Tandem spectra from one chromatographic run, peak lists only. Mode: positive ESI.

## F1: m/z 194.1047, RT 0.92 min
strong (>30%): 107.0315 135.0282
medium (5-30%): 84.9387 108.0349 136.0303 154.9170 171.9511
weak (<5%): 77.0184 98.0408 179.0259

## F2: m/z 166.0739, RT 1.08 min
strong (>30%): 84.9399 120.0633
medium (5-30%): 79.0334 80.9279 90.9264 103.0377 109.0472 124.0745 140.0081 142.9752

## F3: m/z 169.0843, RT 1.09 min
strong (>30%): 84.9397
medium (5-30%): 80.9248 86.9451 88.9331 101.9911 102.9520 124.0092 130.9517 141.0074 159.9673

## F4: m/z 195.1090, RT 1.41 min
strong (>30%): 107.0317 135.0273
medium (5-30%): 80.9441 96.9227 98.0436 108.0268 139.9420 154.9148 169.0581 192.8683

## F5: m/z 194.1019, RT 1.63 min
strong (>30%): 135.0280
medium (5-30%): 82.9149 85.9263 107.0325 107.9429 136.9183 143.9220 150.0431 163.0591 184.9846

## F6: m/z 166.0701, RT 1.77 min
strong (>30%): 84.9399
medium (5-30%): 85.9454 93.0514 96.0239 102.9517 103.0362 112.9420 115.9480 119.0214 120.0662

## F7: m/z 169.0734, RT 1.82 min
strong (>30%): 84.9398
medium (5-30%): 78.9777 102.9522
weak (<5%): 88.9319 89.9364 115.9503 118.9273 122.9381 139.1063

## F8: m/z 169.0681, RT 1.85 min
strong (>30%): 84.9398
medium (5-30%): 84.9155 88.9318 96.9888 109.0541 123.0667 124.0590 141.9546

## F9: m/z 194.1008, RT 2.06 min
strong (>30%): 135.0275
medium (5-30%): 79.0332 80.9255 84.9414 86.9582 98.0463 107.0302 150.9537 169.1208 186.9235

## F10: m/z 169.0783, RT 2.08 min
strong (>30%): 84.9408
medium (5-30%): 88.9362 91.0378 96.9887 100.9285 108.0228 112.9513 129.9893 139.9463 159.0607

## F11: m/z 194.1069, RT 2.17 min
strong (>30%): 107.0320 135.0263 136.0304
medium (5-30%): 88.9332 108.0339 116.9465 123.9469 134.0825 134.9219 146.8998

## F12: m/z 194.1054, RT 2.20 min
strong (>30%): 107.0302 135.0278
medium (5-30%): 82.9172 88.9343 108.0345 111.9314 125.0916 136.0301 176.9984 190.9516

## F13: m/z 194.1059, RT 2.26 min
strong (>30%): 107.0326 135.0279
medium (5-30%): 91.0382 95.0289 105.0109 108.0344 133.0507 162.0631 178.9433 194.1035

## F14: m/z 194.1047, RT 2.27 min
strong (>30%): 107.0314 135.0290
medium (5-30%): 77.0170 98.0428 108.0340 136.0312 194.1054
weak (<5%): 82.9085 129.9475 132.9910

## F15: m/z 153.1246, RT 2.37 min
strong (>30%): 153.1245
medium (5-30%): 80.9273 82.0422 84.9438 97.9515 103.9796 109.0620 111.0762 115.9566 135.0164

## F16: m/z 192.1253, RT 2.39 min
strong (>30%): 107.0305 135.0286
medium (5-30%): 79.0355 84.9425 105.0515 107.1080 136.0285 148.9047 150.9675 163.9550

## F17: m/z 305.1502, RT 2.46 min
strong (>30%): 84.9397 305.1490
medium (5-30%): 84.0615 113.0417 151.9152 184.9394 206.9144 220.0523 222.9439 240.8591

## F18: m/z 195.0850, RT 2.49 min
strong (>30%): 107.0307 135.0293
medium (5-30%): 84.9413 91.0371 126.9334 152.1031 152.9428 154.0581 170.9795 186.9271

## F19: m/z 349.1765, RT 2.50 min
strong (>30%): 349.1785
medium (5-30%): 84.0608 99.9724 110.0524 140.0527 188.9094 228.9253 236.8752 270.1110 315.0746

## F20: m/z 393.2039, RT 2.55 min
strong (>30%): 393.2025
medium (5-30%): 109.0114 156.9078 163.0713 168.8493 180.9155 205.0141 297.0299 313.7913 345.0162

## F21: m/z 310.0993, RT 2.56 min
strong (>30%): 238.0757 282.0676 310.0995
medium (5-30%): 84.9403 178.9060 210.0464 211.0248 211.0467 236.0564 239.0793

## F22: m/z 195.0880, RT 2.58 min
strong (>30%): 107.0326 135.0281
medium (5-30%): 97.9778 98.0393 109.0488 109.9092 127.0612 136.0339 137.0111 174.0328

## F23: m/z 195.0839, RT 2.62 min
strong (>30%): 107.0317 135.0279
medium (5-30%): 82.0530 83.0516 108.0373 116.9171 124.0939 130.9405 134.9617 171.9127

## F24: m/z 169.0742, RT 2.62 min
strong (>30%): 84.9400
medium (5-30%): 86.9365 96.9896 98.0798 112.9047 122.0643 125.9678 141.0878 149.9976 155.0607

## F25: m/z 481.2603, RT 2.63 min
strong (>30%): 481.2626
medium (5-30%): 162.9060 272.8920 276.9194 330.8999 340.8939 354.0516 361.0023 408.2067 440.7402

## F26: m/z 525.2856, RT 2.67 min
strong (>30%): 525.2874
medium (5-30%): 143.1034 214.9068 248.0620 344.8821 389.0817 404.8595 440.5154 442.3521 478.1447

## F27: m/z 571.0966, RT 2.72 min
strong (>30%): 301.0643
medium (5-30%): 293.0056 302.0675 303.0620
weak (<5%): 226.0158

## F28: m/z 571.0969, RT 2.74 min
strong (>30%): 301.0644
medium (5-30%): 293.0048 302.0675 303.0622
weak (<5%): 279.0837

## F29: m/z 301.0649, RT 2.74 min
strong (>30%): 301.0656
medium (5-30%): 110.9575 124.0692 146.0542 149.0103 183.0630 198.0407 204.9989 214.0945 249.9877

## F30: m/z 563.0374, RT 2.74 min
strong (>30%): 279.0812 293.0055
medium (5-30%): 124.0699 155.9986 204.0327 294.0089 294.9992 326.9847 344.9970 363.0070

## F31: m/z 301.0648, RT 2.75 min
strong (>30%): 301.0631
medium (5-30%): 109.0290 145.0455 181.0404 204.0446 208.0002 226.0137 271.9835 279.0778 283.7822

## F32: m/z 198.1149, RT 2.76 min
strong (>30%): 91.0349
medium (5-30%): 92.0332 107.0416 108.0275 180.0300
weak (<5%): 93.0359 156.9457 162.0157 176.9648

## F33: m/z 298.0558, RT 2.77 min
strong (>30%): 116.0317 137.0411 155.9954 163.0474 204.0287 213.0977 237.0095 247.9831 279.0805 283.2010

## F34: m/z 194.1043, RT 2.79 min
strong (>30%): 107.0318 135.0284 194.1047
medium (5-30%): 77.0178 80.0259 105.9030 113.9624 116.9467 136.0303 171.9736

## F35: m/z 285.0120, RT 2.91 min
strong (>30%): 92.0297 108.0269 155.9966
medium (5-30%): 93.0331 109.0304 130.0032 204.9227 207.0067 207.9356 258.9139

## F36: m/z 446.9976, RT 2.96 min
strong (>30%): 155.9981 285.0136 358.9838 376.9961
medium (5-30%): 108.0271 322.9583 324.9633 340.9740 360.9767 378.9853

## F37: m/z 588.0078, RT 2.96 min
strong (>30%): 155.9978 306.9943
medium (5-30%): 285.0103 287.0086 307.9953 358.9824 360.9819 376.9968 378.9818 496.9931

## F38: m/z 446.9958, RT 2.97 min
strong (>30%): 155.9977 322.9627 358.9841 376.9952
medium (5-30%): 108.0270 285.0126 287.0098 340.9731 360.9829 378.9937

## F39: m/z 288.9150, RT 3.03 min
strong (>30%): 92.0297 108.0266 155.9969
medium (5-30%): 109.0318 110.0419 113.9462 131.9968 157.9965 193.9462 246.8987

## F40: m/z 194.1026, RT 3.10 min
strong (>30%): 107.0308 135.0277
medium (5-30%): 84.9389 105.0512 116.9570 136.9056 136.9826 163.0171 170.9469 194.1057

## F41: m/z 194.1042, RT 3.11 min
strong (>30%): 107.0320 135.0291
medium (5-30%): 80.9765 91.0344 108.0344 136.0329 147.0678 149.9490 172.9465 194.1028

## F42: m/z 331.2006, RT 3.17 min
strong (>30%): 331.2013
medium (5-30%): 124.0551 162.9986 177.8835 228.1113 241.9214 257.9198 257.9477 284.8807 298.0655

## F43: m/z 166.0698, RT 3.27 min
strong (>30%): 84.9403
medium (5-30%): 107.0420 120.0641 120.9617 132.0601 137.0921 139.1078 148.0732 155.9976 164.0759

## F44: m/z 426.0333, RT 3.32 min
strong (>30%): 155.9973
medium (5-30%): 90.9591 126.9535 156.9987 214.9064 288.9362 288.9736 311.0121 372.8464 393.8355

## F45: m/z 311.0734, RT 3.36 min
strong (>30%): 108.0262 155.9968 156.0621
medium (5-30%): 92.0308 154.0468 155.0531 157.0655 218.0103 245.0930 311.0737

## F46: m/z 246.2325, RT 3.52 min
strong (>30%): 246.2322
medium (5-30%): 85.0808 88.0559 102.0717 106.0679 120.0668 138.0435 184.1949 202.2041 228.2232

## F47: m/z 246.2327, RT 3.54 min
strong (>30%): 246.2335
medium (5-30%): 88.0562 102.0738 228.2213
weak (<5%): 84.9419 106.0668 107.0714 148.8878 154.0523 228.2682

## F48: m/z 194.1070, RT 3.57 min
strong (>30%): 107.0317 135.0267
medium (5-30%): 77.0175 84.9387 86.9739 105.0258 136.0324 147.0533 162.0753 187.0072

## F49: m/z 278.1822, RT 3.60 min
strong (>30%): 91.0357 105.0505 117.0531 155.0690 191.0720 218.0970 233.1225 278.1813
medium (5-30%): 129.0560 179.0731

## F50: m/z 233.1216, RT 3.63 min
strong (>30%): 91.0351 105.0521 117.0535 191.0737 203.0746 204.0800 205.0881 218.0973 233.1226
medium (5-30%): 192.0757

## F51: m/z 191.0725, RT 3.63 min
strong (>30%): 189.0570 191.0731
medium (5-30%): 165.0549 178.0635
weak (<5%): 107.0325 115.0348 132.9144 161.9358 163.0335 166.0575

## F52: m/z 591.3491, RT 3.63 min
strong (>30%): 278.1818
medium (5-30%): 233.1209 279.1840
weak (<5%): 91.0370 117.0514 191.0733 234.1279

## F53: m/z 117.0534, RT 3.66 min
strong (>30%): 91.0341 115.0361 117.0543
medium (5-30%): 84.0354 89.0214 92.9313
weak (<5%): 115.1002

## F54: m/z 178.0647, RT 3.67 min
strong (>30%): 178.0634
medium (5-30%): 152.0482
weak (<5%): 97.0552 103.9901 107.0081 115.9829 138.9652 153.0809 155.9578 174.9709

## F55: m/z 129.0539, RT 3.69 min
strong (>30%): 85.9453 102.0265 126.0272 127.0369

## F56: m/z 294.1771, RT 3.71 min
strong (>30%): 91.0351 105.0517 117.0521 191.0733 205.0886 218.0970 233.1218
medium (5-30%): 155.0706 178.0653 179.0714

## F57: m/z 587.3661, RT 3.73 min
strong (>30%): 233.1230 294.1765
medium (5-30%): 91.0347 218.1047 234.1220 295.1804 328.3540 338.8805 428.9562 440.7676

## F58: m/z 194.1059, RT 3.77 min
strong (>30%): 107.0313 135.0287
medium (5-30%): 97.9726 98.0398 99.0429 141.9541 146.0081 152.0517 181.0404 192.0779

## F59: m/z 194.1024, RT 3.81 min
strong (>30%): 107.0321 135.0274
medium (5-30%): 79.0347 80.0372 84.9373 91.0360 98.0414 194.1015
weak (<5%): 136.0246 168.0613

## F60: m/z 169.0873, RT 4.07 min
strong (>30%): 84.9410
medium (5-30%): 88.9347 96.0615 102.9528 123.0714 163.0056 166.9901

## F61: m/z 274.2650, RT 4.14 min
strong (>30%): 274.2651
medium (5-30%): 88.0565 102.0725 106.0684 230.2360 256.2542
weak (<5%): 84.9373 89.0602 250.8124 257.2557

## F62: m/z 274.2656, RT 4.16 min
strong (>30%): 274.2652
medium (5-30%): 88.0564 106.0676 256.2551
weak (<5%): 85.0811 89.0595 102.0733 103.0758 230.2388 257.2569

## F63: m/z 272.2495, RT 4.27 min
strong (>30%): 88.0563 100.0578 106.0682 254.2396 256.2528 272.2528
medium (5-30%): 86.0416 93.0522 166.1211 204.9222

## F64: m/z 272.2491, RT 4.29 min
strong (>30%): 86.0402 106.0680 254.2378 256.2534 272.2491
medium (5-30%): 88.0565 102.0719 124.9392 255.2401 257.2545

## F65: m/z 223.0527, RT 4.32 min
strong (>30%): 83.9328 137.9484 145.0466 155.9597 164.9353 176.9684 190.9876 207.0171 208.0230 209.0020

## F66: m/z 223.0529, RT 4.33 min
strong (>30%): 207.0217 208.9998
medium (5-30%): 91.0360 101.9325 114.0873 117.9664 178.9872 190.9909 192.9639 208.0228

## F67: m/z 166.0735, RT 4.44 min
strong (>30%): 84.9397
medium (5-30%): 80.9288 84.0249 86.9460 91.0391 102.9534 103.0357 113.9459 120.0626
weak (<5%): 144.9855

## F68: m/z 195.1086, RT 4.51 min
strong (>30%): 107.0304 135.0280
medium (5-30%): 76.9049 84.9385 91.0342 108.0360 124.0934 134.0532 136.0294 139.0536

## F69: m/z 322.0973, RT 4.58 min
strong (>30%): 322.0994
medium (5-30%): 84.9418 98.9716 164.0903 192.0759 216.9271 232.9669 235.9146 261.0859 320.1717

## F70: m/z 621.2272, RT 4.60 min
strong (>30%): 322.0966
medium (5-30%): 323.1004 540.0034
weak (<5%): 324.1061 393.9626 475.9931 477.9810 541.0040 558.0064

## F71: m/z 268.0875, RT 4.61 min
strong (>30%): 184.0994 212.0954 268.0872
medium (5-30%): 185.1008 213.0989
weak (<5%): 167.1968 183.0888 196.0995 211.0641 240.0892

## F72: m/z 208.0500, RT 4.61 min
strong (>30%): 84.9405 86.9447 102.9532 134.8667 155.0637 164.9538 171.9102 172.9386 190.9860 204.9223

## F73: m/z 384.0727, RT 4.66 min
strong (>30%): 268.0875 298.0679 316.0762 322.0999 328.0768 334.0901 384.0704
medium (5-30%): 258.0809 280.0547 310.0654

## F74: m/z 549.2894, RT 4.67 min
strong (>30%): 322.0977
medium (5-30%): 80.9282 111.0752 128.9374 158.9509 166.9320 310.9056 323.0986 332.8637 345.0024

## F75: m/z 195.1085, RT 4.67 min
strong (>30%): 107.0323 135.0273
medium (5-30%): 98.9564 105.0530 108.0336 119.0463 132.9146 141.1231 149.0066 150.0056

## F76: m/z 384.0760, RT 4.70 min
strong (>30%): 280.0539 322.0991
medium (5-30%): 250.9263 276.0847 310.0661 323.0991 328.0802 334.0856 347.0911 364.1076

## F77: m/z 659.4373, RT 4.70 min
strong (>30%): 322.0981
medium (5-30%): 107.0682 219.1021 262.9136 323.1042 328.9403 386.2379 404.8641 563.1597 646.3174

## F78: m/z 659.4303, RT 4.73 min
strong (>30%): 322.0978
medium (5-30%): 128.9354 301.1360 323.1021 406.9751 444.9308 445.7043 488.9208 499.0895 575.0933

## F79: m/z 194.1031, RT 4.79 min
strong (>30%): 107.0306 135.0283
medium (5-30%): 84.9384 97.9671 102.9485 105.0255 108.0365 109.0834 136.0329 194.1063

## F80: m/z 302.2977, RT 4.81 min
strong (>30%): 268.0889 269.0898 302.2973
medium (5-30%): 98.0585 106.0685 162.9924 212.0967 258.2727 284.2836
weak (<5%): 176.8793

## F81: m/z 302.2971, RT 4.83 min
strong (>30%): 268.0876 302.2970
medium (5-30%): 88.0561 106.0680 269.0914 270.0934 284.2879 285.2884
weak (<5%): 111.0143 176.8776

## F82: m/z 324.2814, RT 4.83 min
strong (>30%): 322.0986
medium (5-30%): 82.9242 84.9375 98.9657 185.8810 188.9006 214.9062 221.0838 237.1529 280.9339

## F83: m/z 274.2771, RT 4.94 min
strong (>30%): 84.9393 93.0436 99.9682 106.0690 160.9076 173.9664 186.9059 188.9624 204.1366 214.0524

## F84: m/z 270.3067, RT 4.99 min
strong (>30%): 186.2086 270.3042
medium (5-30%): 84.9399 109.0513 110.9575 142.9594 175.8845 184.1966 187.2108 229.0967

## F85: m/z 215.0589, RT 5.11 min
strong (>30%): 84.9764 102.9902 204.0535 212.0929
medium (5-30%): 130.9163 131.9134 157.0032 184.1002 190.0339 199.0476

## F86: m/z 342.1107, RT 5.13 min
strong (>30%): 268.0876 342.1133
medium (5-30%): 314.0789 316.0764 319.0912 328.0946 333.1077 334.0922 339.1231 340.1179

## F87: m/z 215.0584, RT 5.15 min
strong (>30%): 84.9769 102.9870 154.0508 184.1002 204.0515 212.0968 213.0986
medium (5-30%): 120.9996 131.9563 190.0341

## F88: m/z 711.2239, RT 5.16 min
strong (>30%): 398.0862 416.0976
medium (5-30%): 336.1136 399.0904 417.1018
weak (<5%): 337.1200 418.1029 711.2217

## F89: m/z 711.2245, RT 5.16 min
strong (>30%): 398.0865 416.0969
medium (5-30%): 336.1125 399.0874 417.1004
weak (<5%): 388.0616 418.1023

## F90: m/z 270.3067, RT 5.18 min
strong (>30%): 184.0993 212.0956 268.0872 270.3064
medium (5-30%): 185.1025 186.2084 213.0989

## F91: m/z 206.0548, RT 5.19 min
strong (>30%): 82.9624 84.9762 102.9881 147.0606 149.0462 166.0567 181.0329 184.0987 199.0394
medium (5-30%): 143.9819

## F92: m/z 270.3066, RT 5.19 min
strong (>30%): 184.0994 212.0951 268.0877 270.3064
medium (5-30%): 185.1024 186.2092 213.0987

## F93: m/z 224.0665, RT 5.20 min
strong (>30%): 84.9381 91.0343 113.9472 176.9628 184.1017 212.0922
medium (5-30%): 93.0523 102.9905 139.9691 195.0417

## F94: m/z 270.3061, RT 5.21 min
strong (>30%): 184.0989 212.0944 268.0872
medium (5-30%): 185.1015 186.2079 213.0984 270.3064
weak (<5%): 196.0998 214.1025

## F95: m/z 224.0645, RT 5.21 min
strong (>30%): 84.9777 89.9211 113.9461 163.0685 190.0355 193.7891 198.8944 212.0970
medium (5-30%): 142.9036 158.9556

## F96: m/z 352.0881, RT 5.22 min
strong (>30%): 268.0871
medium (5-30%): 269.0917 276.0813 298.0677 314.0785 316.0777 319.0883 328.0949 334.0905 342.1108

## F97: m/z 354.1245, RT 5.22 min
strong (>30%): 268.0877
medium (5-30%): 269.0903 298.0660 314.0797 316.0791 319.0873 328.0955 333.1073 334.0881 342.1105

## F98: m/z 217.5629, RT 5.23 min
strong (>30%): 84.9769 102.9885 121.0004 177.0321 184.1005 185.1026 190.0347 199.0402 204.0524 212.0946

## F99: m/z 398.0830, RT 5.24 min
strong (>30%): 268.0910 280.0587 298.0669 316.0790 334.0884 336.1121 398.0874
medium (5-30%): 240.0582 258.0704 276.0817

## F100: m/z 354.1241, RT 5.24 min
strong (>30%): 268.0879 328.0935
medium (5-30%): 269.0905 298.0680 314.0787 316.0787 319.0896 333.1056 334.0914 342.1109

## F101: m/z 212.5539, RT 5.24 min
strong (>30%): 84.9401 96.0419 98.0419 102.9889 138.1124 163.0199 184.1003 185.1044 197.9861 199.0410

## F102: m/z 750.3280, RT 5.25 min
strong (>30%): 336.1124
medium (5-30%): 158.9474 337.1182 338.1259 437.1911
weak (<5%): 438.1996

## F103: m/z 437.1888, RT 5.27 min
strong (>30%): 298.0713 316.0744 336.1149 398.0841 416.1005 437.1930
medium (5-30%): 334.0933 346.0897 378.0757 388.0564

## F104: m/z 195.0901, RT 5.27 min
strong (>30%): 95.0315 107.0313 121.0124 135.0276 184.0998
medium (5-30%): 77.0171 91.0347 105.0248 136.0320 156.0621

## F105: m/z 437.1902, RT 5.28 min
strong (>30%): 334.0883 437.1895
medium (5-30%): 276.0789 280.0560 298.0657 346.0858 388.0677 398.0833 399.0879 416.0993

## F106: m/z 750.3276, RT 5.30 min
strong (>30%): 336.1143
medium (5-30%): 337.1170 437.1897
weak (<5%): 338.1182

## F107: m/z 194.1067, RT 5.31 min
strong (>30%): 107.0320 135.0287
medium (5-30%): 84.9434 95.0266 108.0299 121.0100 136.0309 137.0591 149.0436 184.1028

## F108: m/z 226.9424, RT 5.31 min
strong (>30%): 91.0383 102.9531 102.9904 108.9389 112.0360 153.0865 184.1001 185.0787 190.0369 213.0993

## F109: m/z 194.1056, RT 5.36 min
strong (>30%): 107.0322 135.0277
medium (5-30%): 95.0291 99.9772 105.0249 106.0554 121.0119 131.9357 149.0417 194.1063

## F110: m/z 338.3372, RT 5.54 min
strong (>30%): 336.1159
medium (5-30%): 81.0329 83.0640 85.0841 97.0820 98.0841 107.0670 114.0733 219.8631 308.0834

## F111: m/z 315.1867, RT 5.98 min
strong (>30%): 268.0877
medium (5-30%): 102.0708 105.0138 184.0978 194.8938 212.0908 269.0907 281.0458 286.1010 313.2283

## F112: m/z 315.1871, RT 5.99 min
strong (>30%): 187.0979 268.0871
medium (5-30%): 131.0688 140.9025 145.0519 178.9161 199.1042 223.0554 242.1844 269.0888

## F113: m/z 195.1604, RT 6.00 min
strong (>30%): 107.0313 135.0276
medium (5-30%): 97.9753 103.0334 118.9308 121.0105 136.0301 139.0951
weak (<5%): 162.9057 172.9697

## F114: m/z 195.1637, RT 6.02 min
strong (>30%): 107.0319 135.0289
medium (5-30%): 94.0445 98.0439 99.0452 108.0334 130.9151 136.0344 136.9374 150.0999

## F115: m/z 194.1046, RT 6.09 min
strong (>30%): 135.0273
medium (5-30%): 98.0416 105.0511 107.0308 108.0354 108.9426 134.0773 136.0696 143.0223 180.9887

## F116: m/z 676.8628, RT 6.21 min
strong (>30%): 200.9388 336.1161 337.1165
medium (5-30%): 156.9781 158.9513 230.0778 271.1086 336.9252 357.0464 453.2536

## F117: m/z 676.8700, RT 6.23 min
strong (>30%): 200.9393 336.1127
medium (5-30%): 226.9384 258.9283 336.9167 337.1174 437.1888 449.9715 506.0305 520.1737

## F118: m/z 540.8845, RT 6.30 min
strong (>30%): 200.9401
medium (5-30%): 80.9316 103.0184 116.0513 201.9451 314.2287 333.8827 344.9686 351.1661 496.9903

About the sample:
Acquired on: maXis
Sample: method: polar C18 reverse phase, positive ESI, maXis Q-ToF; run type: pooled QC
Data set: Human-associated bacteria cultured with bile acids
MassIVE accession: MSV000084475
